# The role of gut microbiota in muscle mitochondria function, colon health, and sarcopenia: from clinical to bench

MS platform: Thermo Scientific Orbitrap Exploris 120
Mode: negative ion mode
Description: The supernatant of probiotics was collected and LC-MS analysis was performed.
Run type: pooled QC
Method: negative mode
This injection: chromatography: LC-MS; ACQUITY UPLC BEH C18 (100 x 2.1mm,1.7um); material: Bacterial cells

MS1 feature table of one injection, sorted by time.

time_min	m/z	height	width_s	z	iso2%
1.96	314.2	2.1e6	6	1	-
1.96	532.3	1.8e6	3	1	-
1.96	365.1	1.2e6	7	-	-
1.96	377.1	1.0e6	5	-	-
1.96	235.0	9.2e5	7	-	-
1.96	142.1	6.9e5	4	-	-
1.96	417.2	6.9e5	3	-	-
1.96	363.1	5.6e5	6	-	-
1.96	433.2	4.5e5	5	1	-
1.96	350.2	4.3e5	6	-	-
1.96	109.0	4.2e5	13	-	-
1.96	276.1	4.1e5	4	-	-
1.96	387.2	2.9e5	3	-	-
1.96	237.0	2.8e5	8	-	-
1.96	321.1	2.7e5	7	-	-
1.96	286.2	2.7e5	3	-	-
1.96	512.2	2.5e5	6	-	-
1.96	200.1	2.1e5	19	-	-
1.96	480.2	2.0e5	3	-	-
1.96	107.1	1.9e5	4	-	-
1.96	457.3	1.9e5	7	-	-
1.96	657.4	1.8e5	7	-	-
1.96	529.2	1.4e5	5	-	-
1.96	486.2	1.3e5	17	-	-
1.96	523.2	9.4e4	9	-	-
1.96	574.3	9.1e4	4	-	-
1.97	105.0	1.0e6	8	-	-
1.97	566.2	5.2e5	5	1	-
1.97	156.0	4.4e5	5	-	-
1.97	487.3	4.2e5	7	1	-
1.97	584.4	3.7e5	3	-	-
1.97	467.3	3.3e5	5	1	-
1.97	384.2	2.9e5	7	-	-
1.97	552.3	2.9e5	7	-	-
1.97	397.0	2.5e5	4	-	-
1.97	146.0	1.8e5	7	-	-
1.97	566.4	1.7e5	5	-	-
1.97	542.4	1.3e5	5	-	-
1.97	510.2	1.1e5	9	-	-
1.97	475.2	9.7e4	7	-	-
